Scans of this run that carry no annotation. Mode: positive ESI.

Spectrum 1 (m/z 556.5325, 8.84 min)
mz,intensity
51.9798,20
119.0834,19
123.1074,15
135.0947,17
221.0347,15
228.2298,15
233.2830,17
250.0815,16
256.2591,25
270.9897,17
283.2586,28
300.1394,71
300.2859,19
301.2848,23
302.1526,100
308.0774,16
313.1898,19
319.1614,17
332.2737,15
355.1578,16
369.1967,18
371.1143,15
488.8190,15
539.4180,14
553.6207,19
554.3724,17
554.8715,27
556.5287,86

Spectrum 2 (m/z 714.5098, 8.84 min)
mz,intensity
67.9091,17
119.0790,20
142.0620,17
161.1383,16
179.1345,20
184.0680,100
185.0674,21
238.1335,21
252.1529,18
263.1766,16
275.1981,16
313.2779,16
361.2276,19
381.0724,16
391.2175,20
394.1895,16
400.7905,16
433.2049,17
480.3359,18
529.4834,19
573.4875,82
574.4901,24
577.5126,78
578.5205,31
595.3982,16
610.3999,16
712.5324,27
712.6805,16

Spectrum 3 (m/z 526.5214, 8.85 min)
mz,intensity
117.0620,19
123.0346,20
124.0718,20
133.0949,18
134.0837,17
177.1058,32
184.0676,19
194.9342,19
212.0761,17
213.1001,18
242.2437,27
255.2285,19
256.2580,52
262.2157,18
264.2655,19
270.2763,90
283.2576,100
284.2644,42
285.2646,19
297.2757,18
329.2308,18
334.2023,18
350.1290,20
470.3551,19
480.3926,18
481.7366,18
524.6036,28
526.5177,100

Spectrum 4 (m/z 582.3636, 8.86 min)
mz,intensity
116.0458,8
138.0871,7
146.8755,7
224.0171,7
245.1807,8
253.0410,8
255.0769,9
261.2239,7
267.1123,8
295.1482,8
298.1740,8
322.1178,11
339.2868,8
340.1318,29
341.1412,14
342.1466,100
343.1519,35
343.2863,8
343.7061,7
355.1985,7
364.2849,8
397.3663,13
402.9955,8
417.3921,8
443.3041,7
560.9017,9
565.5657,10
580.3464,11

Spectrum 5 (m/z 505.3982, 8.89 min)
mz,intensity
117.0812,15
122.0851,9
135.1084,9
154.0773,10
160.8377,10
177.1003,8
184.0782,9
188.1004,10
202.0507,10
229.1382,13
229.1606,8
239.2275,10
288.2303,9
314.2643,8
334.1655,8
334.2237,8
342.1557,9
391.1187,8
422.9999,9
432.2773,8
433.3701,10
436.2741,9
441.2834,9
463.3579,14
467.3841,18
503.3274,10
503.3476,17
505.3967,100

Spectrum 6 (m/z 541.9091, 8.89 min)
mz,intensity
69.8876,22
113.0878,21
166.0801,24
179.0597,21
183.0566,31
183.1708,20
197.0853,24
264.1229,37
281.1273,22
282.1256,33
282.8747,23
283.1357,26
313.2680,39
321.2098,46
335.2029,22
339.2192,98
357.2268,27
358.2310,22
365.7904,21
368.1419,23
399.7690,46
408.7693,61
409.1094,25
478.3252,100
479.3275,29
504.3445,21
539.4016,26
539.5267,29

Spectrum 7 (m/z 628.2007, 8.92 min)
mz,intensity
149.0371,23
157.9193,14
158.0919,12
223.0589,52
235.1405,14
266.1350,43
285.0053,21
299.0581,29
301.0583,19
314.2719,13
323.2226,20
325.2361,13
341.0132,27
341.2378,23
355.0667,100
356.0693,31
357.0641,13
358.0660,15
359.0282,27
359.2454,27
360.0322,13
371.0941,13
400.7629,16
477.3323,13
491.3343,22
562.3920,12
571.3730,21
624.6785,13

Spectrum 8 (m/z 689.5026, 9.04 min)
mz,intensity
114.0974,14
133.0834,18
175.1019,14
184.0056,13
219.0809,12
227.1191,12
229.1897,13
239.2309,12
255.8724,15
282.2730,13
339.2807,21
340.3626,12
349.2288,13
351.1648,13
352.0826,15
367.2763,12
375.2691,16
392.7971,17
400.3804,13
492.4813,15
506.3618,13
509.4825,14
551.5047,19
552.5069,18
553.2758,17
686.4645,32
687.4834,26
689.4962,100

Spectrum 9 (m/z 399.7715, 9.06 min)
mz,intensity
135.0741,25
175.1390,20
177.1219,34
195.0651,19
198.1813,18
233.1496,17
246.9830,22
253.1843,18
262.2225,20
293.1836,22
296.2849,19
321.2076,32
326.2059,24
331.2128,36
331.7558,18
334.1664,17
339.2191,100
341.2299,24
341.2629,18
343.2158,21
347.2355,18
349.2106,18
357.2267,56
358.2273,17
367.1739,21
377.2262,19
378.2780,24
397.2858,22

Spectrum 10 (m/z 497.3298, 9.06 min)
mz,intensity
124.1119,28
158.0545,25
158.9563,26
168.1355,22
184.0661,30
212.2291,28
221.0705,23
231.2397,26
234.0162,24
249.2017,28
257.1142,100
257.2654,26
258.1154,25
258.2780,26
264.1397,31
277.2088,24
283.2570,37
311.2901,32
313.1809,58
357.2254,24
371.7821,22
395.3648,31
435.4154,25
445.2722,24
494.5623,45
495.3716,31
495.5683,27
497.3299,44

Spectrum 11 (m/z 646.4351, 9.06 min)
mz,intensity
144.0612,16
165.0437,17
170.1175,19
171.0607,15
173.0734,14
207.1337,15
241.0347,16
244.1335,15
262.1405,24
280.1563,19
298.1646,20
299.1574,16
313.2713,25
339.2797,16
344.3129,16
353.2076,16
386.2325,14
392.3049,15
443.3096,15
477.3196,15
521.3212,19
579.5345,15
586.4905,19
643.4663,20
643.5127,15
644.4068,23
644.9344,17
646.4282,100

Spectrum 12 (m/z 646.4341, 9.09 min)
mz,intensity
123.1163,57
147.0592,68
193.1191,81
216.1344,60
234.1439,60
242.1355,56
258.2778,53
264.2728,55
280.1413,52
280.2212,60
283.1078,64
315.2038,54
333.2357,52
339.2753,88
349.2550,54
353.1550,53
361.2014,56
376.2103,66
445.2635,57
472.2516,55
485.3944,70
504.3494,62
505.7534,53
506.3737,56
586.4061,100
589.3651,54
613.3580,54
643.4452,72

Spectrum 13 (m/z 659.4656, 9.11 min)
mz,intensity
137.0954,38
147.1073,30
153.1256,32
161.1129,29
177.1084,36
184.0647,29
224.1662,29
249.1478,32
260.1609,27
271.1959,36
277.1751,26
297.1960,31
300.2771,30
319.1896,30
319.2430,27
331.2263,32
411.3501,27
413.2610,27
421.7980,32
465.3251,39
493.2892,32
497.3717,27
519.4293,31
547.3481,46
599.4447,62
602.4480,27
639.3824,36
659.4572,100

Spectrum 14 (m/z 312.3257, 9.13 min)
mz,intensity
102.0821,14
110.1055,25
114.0867,23
116.0989,57
130.1140,38
147.0276,22
171.1099,25
173.1275,15
177.0078,20
186.1763,29
198.9912,31
201.0509,23
210.1306,8
228.9276,32
229.2919,20
250.1632,34
256.2543,30
298.1329,24
300.1599,26
312.3253,100

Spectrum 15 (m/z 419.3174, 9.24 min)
mz,intensity
124.9932,7
132.9869,7
143.0050,12
149.0180,100
150.0209,18
157.0029,10
163.0064,12
164.0404,8
174.9845,9
181.0220,14
181.0541,11
184.0650,11
216.9774,10
222.9046,8
261.2403,8
262.2155,10
262.8603,12
286.9618,10
299.1301,8
311.2562,10
322.1431,10
337.1948,9
339.2188,8
356.3434,8
357.2265,17
357.3318,10
378.2965,7
403.2356,8

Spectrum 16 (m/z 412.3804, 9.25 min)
mz,intensity
47.9109,13
79.9322,12
80.9852,12
95.0893,10
104.0997,10
109.0964,11
119.0768,11
132.0730,11
132.0952,100
133.0982,11
136.9882,10
147.0759,10
149.0247,15
163.0069,12
164.0098,14
165.0817,10
174.1430,23
189.0240,12
192.9530,13
211.0718,13
284.2652,11
324.3214,11
337.2000,11
338.2039,14
340.2235,11
341.2144,11
356.2458,13
359.2449,10

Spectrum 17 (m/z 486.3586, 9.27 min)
mz,intensity
95.0797,8
163.0077,9
168.0993,9
168.1277,8
200.1917,7
210.8872,8
228.1970,8
239.0403,7
241.1119,6
257.2844,7
262.1008,23
263.1027,7
269.1981,7
316.2892,7
321.1160,8
342.1712,9
374.2259,33
375.2301,23
377.1865,7
386.2949,9
424.7949,6
445.2552,8
448.9867,8
449.5223,8
483.3891,6
484.4897,6
484.5446,9
486.3538,100

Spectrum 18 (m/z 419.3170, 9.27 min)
mz,intensity
105.0602,10
124.9982,10
149.0165,100
150.0219,16
151.0183,10
155.0027,8
158.9612,10
163.0102,10
167.0267,10
168.9749,11
169.0473,8
171.1335,12
183.9788,12
184.0716,8
184.9840,8
199.9975,8
216.0350,12
246.0614,11
246.1738,8
269.2112,10
288.2309,8
296.0417,9
319.2256,9
321.1409,10
339.2166,9
340.2191,10
357.2083,8
358.2280,9

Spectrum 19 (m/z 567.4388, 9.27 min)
mz,intensity
74.9928,13
119.0433,14
146.0933,12
157.0131,12
166.0804,13
180.0999,15
202.1204,36
203.1187,12
220.1306,28
232.1511,12
248.1246,100
249.1266,30
266.1335,94
267.1396,31
277.1761,12
279.1887,89
280.1880,14
284.2909,33
285.2953,17
289.1856,14
309.2745,18
310.2767,21
313.1754,53
315.1791,12
329.1733,74
330.1776,19
478.3414,16
564.6378,15

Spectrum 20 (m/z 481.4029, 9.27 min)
mz,intensity
57.9265,11
104.8768,12
121.0959,11
138.0197,11
139.1040,11
148.1052,34
149.0832,11
150.0979,11
167.1010,33
168.1004,22
176.0990,65
194.1143,47
195.1142,12
200.2001,14
204.0998,24
205.0981,14
212.1233,35
213.1294,21
221.9351,12
222.0092,11
222.1088,100
223.1119,11
240.1187,39
262.2546,13
353.2822,15
359.2530,16
377.8019,13
454.8359,12

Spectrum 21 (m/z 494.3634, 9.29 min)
mz,intensity
67.9322,10
132.0961,12
174.1398,11
181.0222,12
184.0759,12
188.0632,31
188.1008,10
208.9357,12
231.0762,11
249.2550,10
267.0642,13
281.8656,11
286.2448,13
287.1746,13
295.1865,10
298.3122,14
305.1444,12
357.1406,10
365.3156,12
439.2888,11
450.1552,11
451.3675,10
452.3152,60
453.3135,15
454.1191,14
454.3057,10
490.0959,11
494.3591,100

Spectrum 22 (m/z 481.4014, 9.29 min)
mz,intensity
78.1105,16
109.0123,25
116.0418,24
131.0805,36
149.0929,18
150.0857,22
176.1021,31
184.0651,21
187.1443,23
194.1134,65
200.1917,18
212.1370,20
214.0919,17
222.1059,100
228.2240,18
240.1162,40
241.0995,17
256.2387,23
301.0226,20
340.2198,21
343.1324,20
361.1863,22
371.7972,22
384.2135,21
422.8248,26
425.8311,20
441.2972,19
442.2921,34

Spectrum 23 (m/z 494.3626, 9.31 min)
mz,intensity
133.0787,49
137.0558,58
143.1084,63
187.0270,61
189.1170,58
191.1361,66
200.1182,58
222.1482,70
233.1279,59
236.1664,61
236.2275,64
264.2556,53
267.2655,51
309.2692,54
320.9123,48
357.1363,55
379.2026,100
380.1989,52
382.3628,57
417.3397,61
427.2910,48
442.8020,59
452.3077,49
453.3174,53
453.4192,55
456.3215,61
463.3866,49
491.2851,48

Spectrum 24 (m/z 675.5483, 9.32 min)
mz,intensity
124.9954,4
146.9723,5
167.0842,4
182.1185,5
184.0686,100
185.0704,9
221.1677,5
259.2023,4
281.0941,4
301.9342,4
307.2013,5
330.2024,4
336.2202,5
365.2238,5
383.2425,4
391.3275,5
401.2485,5
424.2245,5
455.3233,5
489.3864,5
490.3816,5
491.3557,5
500.3445,4
505.3009,6
536.4968,4
671.4967,5
673.4988,29
673.6355,4

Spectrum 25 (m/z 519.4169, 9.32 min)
mz,intensity
129.0608,16
135.0738,17
163.0151,21
176.1459,20
177.1110,14
184.0729,15
209.1137,13
221.1174,13
245.1257,18
258.9525,13
263.8159,16
294.1308,17
341.3027,16
342.8923,13
364.2816,23
365.2783,17
369.2538,13
371.1448,13
386.2864,13
452.1999,18
461.2690,12
467.4555,15
472.8565,17
475.3734,18
477.3661,47
478.3680,38
516.7830,19
519.4102,100

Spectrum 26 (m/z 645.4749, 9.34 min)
mz,intensity
145.1255,19
184.0687,23
209.1223,16
217.1532,15
241.1853,15
263.1216,17
264.2638,27
281.1408,16
299.1484,19
307.2571,16
313.2720,15
313.3305,18
327.2157,14
333.1989,14
339.2863,18
367.2493,16
404.3669,16
410.3419,15
414.2726,19
449.3401,14
457.5292,18
494.3768,15
504.3806,19
505.4071,15
507.4408,23
532.3880,14
603.5227,14
645.4680,100

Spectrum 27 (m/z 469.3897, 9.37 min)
mz,intensity
116.0523,43
172.1159,40
188.0105,42
219.1014,27
268.0304,34
271.1107,26
311.1474,24
322.3411,100
323.3515,37
326.3006,85
327.3098,37
354.2770,34
387.3586,43
403.0198,37
411.2775,26
416.1091,29
421.2547,30
424.4581,33
425.3653,41
426.3990,38
430.3191,28
449.3275,31
450.3783,32
453.2666,32
454.1566,38
464.4879,30
467.3080,34
467.4124,45

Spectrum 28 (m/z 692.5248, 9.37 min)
mz,intensity
133.0764,17
160.1371,19
182.1802,16
215.1408,14
239.2265,20
255.1503,14
281.1742,18
292.9514,14
309.1747,17
311.3018,15
312.3241,14
313.2703,15
317.7127,15
353.2301,18
365.2352,15
371.0988,16
395.0674,16
432.6872,15
447.4192,16
454.2965,14
551.4975,100
552.4979,30
553.5234,33
594.5534,16
611.5060,16
633.4664,16
689.4915,51
690.5074,40

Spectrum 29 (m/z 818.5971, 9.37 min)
mz,intensity
77.9241,14
180.1103,11
184.0674,100
186.0725,12
194.1044,13
230.1151,13
243.9372,11
281.1909,18
347.7281,16
378.3313,14
401.3042,11
436.1538,12
460.3593,19
461.3786,12
526.3244,12
532.2977,12
562.3676,14
605.5479,11
617.4042,14
627.5401,12
711.8895,12
753.5192,11
763.4951,13
800.5774,20
802.6121,15
816.0518,14
816.5748,12
818.5859,29

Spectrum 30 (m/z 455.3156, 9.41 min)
mz,intensity
170.8498,14
171.1516,12
174.1528,26
186.9727,24
195.0732,24
199.1962,12
222.0149,31
228.0796,32
250.7774,12
255.2045,28
256.0125,29
267.2657,20
275.0397,28
283.2734,24
314.0285,20
315.1521,38
333.1557,25
360.0262,27
395.3881,20
395.8234,19
402.1659,30
403.4117,14
403.7794,22
404.2753,30
416.2718,24
449.5304,14
453.3305,22
455.3128,100

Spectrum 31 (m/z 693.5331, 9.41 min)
mz,intensity
131.0781,20
149.0734,21
193.0969,28
259.2826,22
262.1868,27
280.2310,21
311.2915,21
312.3209,23
322.2112,20
339.2918,21
356.2836,22
409.2549,37
483.3931,21
487.3159,21
503.8131,20
506.3662,21
526.4116,21
526.7814,20
536.4510,20
551.5073,100
552.5043,84
553.5104,39
554.5119,31
610.4934,26
659.4954,21
690.5002,30
691.4167,33
691.5099,28

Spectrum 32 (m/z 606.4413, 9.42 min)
mz,intensity
119.0790,16
129.0812,21
134.0860,19
186.1140,15
194.1240,21
223.1458,16
227.9534,16
258.1296,17
263.1154,16
264.1329,17
276.1576,20
277.1555,17
283.2734,15
284.2788,18
290.9323,16
304.1491,22
322.1607,100
323.1627,35
327.9686,22
339.1671,20
417.2709,18
428.7484,15
434.2918,25
438.2758,18
546.4193,24
547.4031,28
573.5815,20
604.5286,18

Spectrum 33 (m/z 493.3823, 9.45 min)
mz,intensity
97.8841,11
107.0745,7
109.0912,10
111.0702,8
167.1128,12
171.0086,7
175.1468,12
184.8650,12
227.0143,7
239.1387,10
297.8999,10
335.3383,9
341.4135,7
389.3313,8
405.3229,29
405.8973,12
406.3158,16
407.3456,19
433.2757,10
433.3192,100
433.4869,8
434.3182,22
434.3628,8
451.3315,49
452.3357,7
478.3414,9
490.3558,7
491.3300,10

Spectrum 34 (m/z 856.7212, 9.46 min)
mz,intensity
91.8655,14
172.8583,14
184.0680,100
185.0706,12
227.1184,14
227.2002,12
227.2302,13
243.1520,15
268.0471,16
275.1884,14
305.9895,14
325.1537,11
373.1795,12
382.8614,12
422.7798,13
436.3290,12
441.2946,41
471.2802,12
508.2307,12
516.4446,15
519.3105,11
520.5063,13
541.9166,12
558.3559,12
578.5241,11
657.5149,12
840.5707,13
852.6925,13

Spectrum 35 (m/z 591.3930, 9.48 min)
mz,intensity
97.0551,13
110.0512,13
133.0948,12
157.0752,11
180.1531,12
193.0452,24
194.0934,13
195.0620,11
211.0574,11
213.0689,28
229.0672,12
249.1039,12
283.2583,25
286.1603,14
298.1469,17
310.2742,13
327.3326,21
331.1938,19
410.3420,12
419.2319,12
420.2305,12
443.2879,14
481.2763,28
589.4034,16
589.4458,11
589.4640,11
589.5384,14
591.3854,100

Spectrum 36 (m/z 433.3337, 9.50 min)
mz,intensity
99.1163,15
117.0749,9
149.0183,100
150.0193,12
151.0842,7
158.9608,13
163.0051,14
164.0023,12
183.0945,13
186.9972,13
202.1132,10
206.9960,12
209.0679,11
236.0535,9
267.1226,11
268.0338,17
284.0240,13
311.2854,11
312.2881,12
346.3015,9
349.1173,7
396.4015,13
420.2756,12
422.9800,9
431.3257,12
431.3725,17
433.3293,10

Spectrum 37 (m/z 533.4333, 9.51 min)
mz,intensity
106.0536,10
109.0950,13
154.0874,13
169.1662,9
217.1476,9
229.1535,10
241.2446,16
297.1928,10
334.3151,12
341.3066,10
348.1811,11
355.0642,9
359.9167,11
378.2935,11
379.3084,10
400.1974,10
419.2281,9
475.2003,14
481.2129,10
482.9252,9
491.3768,41
492.3914,15
514.2042,15
515.3462,9
528.3122,11
530.2254,9
530.4362,9
533.4285,100

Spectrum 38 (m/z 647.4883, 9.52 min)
mz,intensity
177.0979,17
186.1194,18
191.1197,15
201.1611,15
212.2298,17
221.1324,16
222.1306,16
243.1519,15
247.1829,16
264.2674,63
265.2691,18
267.2657,16
275.1941,43
315.2778,17
333.2320,15
339.2855,27
340.3553,17
341.3507,15
353.2632,18
376.2873,15
389.2368,21
492.3842,15
506.3565,20
573.6197,15
581.3889,16
644.4633,15
645.4718,100
647.4844,57

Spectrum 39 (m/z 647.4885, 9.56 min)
mz,intensity
101.0510,23
144.0682,23
183.1281,24
206.1068,29
221.1709,20
252.1752,21
252.2636,26
261.2116,23
264.2646,65
265.2650,23
281.2011,23
282.2744,23
335.2166,38
351.7505,25
413.1724,24
424.9915,24
491.3121,21
507.4146,23
525.2757,23
566.5988,23
591.5211,23
592.9009,23
632.4995,21
644.3141,27
644.4598,32
644.5919,34
645.3263,23
645.4689,100

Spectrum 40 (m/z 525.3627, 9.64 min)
mz,intensity
160.1249,7
168.0582,5
184.0654,4
228.2303,5
235.1656,4
240.2233,5
255.1828,4
258.2805,4
260.1777,5
263.1979,6
280.2816,4
284.1349,4
285.1454,100
286.1506,13
287.1446,6
288.1434,4
303.1469,4
312.1624,5
313.1779,61
314.1846,13
315.1831,6
316.1815,7
365.2933,4
476.3164,5
522.5934,28
523.5986,18
523.6500,4
525.3604,29

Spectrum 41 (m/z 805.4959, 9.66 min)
mz,intensity
127.0147,11
163.1476,11
173.1468,10
181.0867,10
184.0678,100
186.1171,13
219.1668,11
222.1844,15
232.1272,12
237.1801,12
253.1401,11
272.1706,10
275.1888,11
366.3626,11
369.3313,12
415.1742,19
416.1737,10
441.2951,22
442.3082,22
467.2632,10
471.2276,20
480.3398,12
605.4125,11
623.5164,10
667.5271,10
749.5127,34
750.5145,11
803.8869,10

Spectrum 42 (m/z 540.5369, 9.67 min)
mz,intensity
130.0873,18
132.0942,21
159.1323,19
164.9136,23
200.9494,23
246.2182,21
249.1458,18
252.2645,39
254.2782,25
256.2620,60
257.1639,21
257.2620,20
264.3182,20
265.9549,24
278.0913,24
283.2609,31
284.2928,54
285.0687,20
302.2952,21
311.2916,76
313.1946,31
316.3396,18
341.2013,25
382.9599,21
408.2709,19
497.3384,22
520.5324,21
540.5348,100

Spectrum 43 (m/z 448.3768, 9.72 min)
mz,intensity
107.9574,42
109.0949,46
113.0562,41
120.0341,26
121.9842,12
135.0716,27
140.0606,35
149.0177,32
150.0222,49
155.1711,23
190.9630,40
211.0893,47
230.7374,22
261.2565,28
286.9957,23
303.1317,32
345.2840,9
347.1461,12
379.1679,37
384.3847,27
386.9713,15
392.7971,20
404.3072,14
406.3207,100
407.3131,33
407.3407,32
408.3296,26
448.3782,63

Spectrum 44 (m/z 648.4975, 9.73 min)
mz,intensity
95.0758,44
106.0659,52
133.0811,49
149.0345,54
171.1126,56
194.1240,46
225.1355,55
235.0915,46
236.0993,45
237.0693,48
253.2726,52
260.1483,53
264.2594,95
265.2676,52
269.1685,69
282.2749,100
284.2821,49
292.2097,48
293.2036,51
326.3420,69
326.9713,44
336.2094,49
337.2703,45
353.2650,73
439.3802,55
452.2594,61
517.3805,55
601.6136,47

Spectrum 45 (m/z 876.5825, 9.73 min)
mz,intensity
166.0803,31
229.1384,30
342.1709,32
406.1896,34
448.3764,46
454.3222,32
455.3092,78
456.3111,37
457.3168,30
470.3465,35
589.2875,37
605.4161,42
624.3947,41
625.5187,39
701.5712,32
720.5955,31
732.5328,32
738.5498,100
739.5388,59
771.5060,34
782.5644,35
790.5322,35
808.5758,89
810.5808,47
872.6703,39
873.5732,51
874.6130,32
876.5866,34

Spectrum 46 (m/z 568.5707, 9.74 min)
mz,intensity
67.9419,2
109.0994,2
132.1439,2
173.0856,2
282.1925,2
282.2753,3
283.2581,16
284.2177,2
284.2909,40
284.3322,2
285.2934,6
299.3055,3
302.3082,3
303.3047,2
310.3034,2
311.2907,24
312.3234,23
313.1777,3
313.3251,6
318.3548,2
329.1737,12
330.3396,2
339.3241,2
463.2922,2
483.8083,2
542.6523,2
565.6460,2
568.5639,100

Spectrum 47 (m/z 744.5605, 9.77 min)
mz,intensity
113.0541,19
117.0619,17
184.0661,100
185.0812,16
194.9978,18
241.0655,20
263.2404,16
310.3092,16
336.9136,16
339.2893,24
355.2476,16
414.2039,16
455.2427,18
463.3052,17
569.4622,17
601.5063,15
602.5162,18
603.5286,86
603.6206,18
604.5366,50
605.5458,88
606.5413,30
651.4724,19
673.9196,17
703.5325,16
714.6313,16
740.5587,22
741.5568,40

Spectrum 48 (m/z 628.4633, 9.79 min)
mz,intensity
109.0974,11
120.0341,10
151.1454,10
161.0424,9
163.1433,9
180.0799,10
215.1177,9
236.1391,10
253.1433,10
254.1494,14
263.2445,9
272.1600,100
273.1617,19
277.2052,19
291.1802,9
311.1652,9
313.2664,11
326.7699,11
328.1883,19
339.2831,23
340.2835,18
346.1988,42
346.2534,9
347.2074,14
535.3818,11
536.4052,11
593.4000,9
628.4564,13

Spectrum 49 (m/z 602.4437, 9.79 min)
mz,intensity
77.9734,9
131.0827,10
134.0170,8
183.0946,8
201.0031,8
207.0613,12
208.0651,8
209.0880,12
216.1315,8
225.0739,38
226.0787,9
252.9846,8
263.0444,8
281.1378,10
330.2317,8
355.2180,8
385.1732,8
397.3687,8
411.2779,8
475.2828,8
488.3311,8
490.3110,9
537.3179,9
539.6724,9
554.2498,8
573.2386,8
600.4239,8
602.4367,100

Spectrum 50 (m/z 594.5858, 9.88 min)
mz,intensity
187.1254,10
204.1295,8
228.7655,8
239.9580,9
251.1623,8
261.2923,9
283.2613,25
284.2698,12
285.2932,14
296.3432,8
309.2734,17
310.3077,24
312.3189,13
325.2365,8
327.3316,17
328.3727,8
338.3400,33
355.0647,9
369.1628,10
433.3008,9
451.1861,9
478.3113,10
507.8096,10
510.4132,9
526.2982,10
530.8906,9
591.5579,14
594.5823,100

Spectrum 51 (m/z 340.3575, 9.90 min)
mz,intensity
95.0798,11
102.0852,9
104.1019,6
129.9803,11
130.1188,9
136.0029,12
144.1341,17
148.9108,5
163.0713,6
163.1399,11
165.1588,10
186.1821,9
200.1946,13
222.8787,15
254.2395,13
275.2117,5
281.3149,7
296.1822,9
303.2638,9
338.0107,7
338.3729,11
338.8488,3
340.3530,100

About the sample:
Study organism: Bacteria
Acquired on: maXis
Study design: Bacterial isolates from cystic fibrosis sputum were grown on artificial sputum medium or ISP2 medium and profiled by LC-MS/MS. The design allows comparing the same kind of isolates across the two media.
Material: bacterial culture
Medium: artificial sputum medium
Health: cystic fibrosis
Method: maXis LC-MS/MS
Project: CF sputum bacterial isolates
Repository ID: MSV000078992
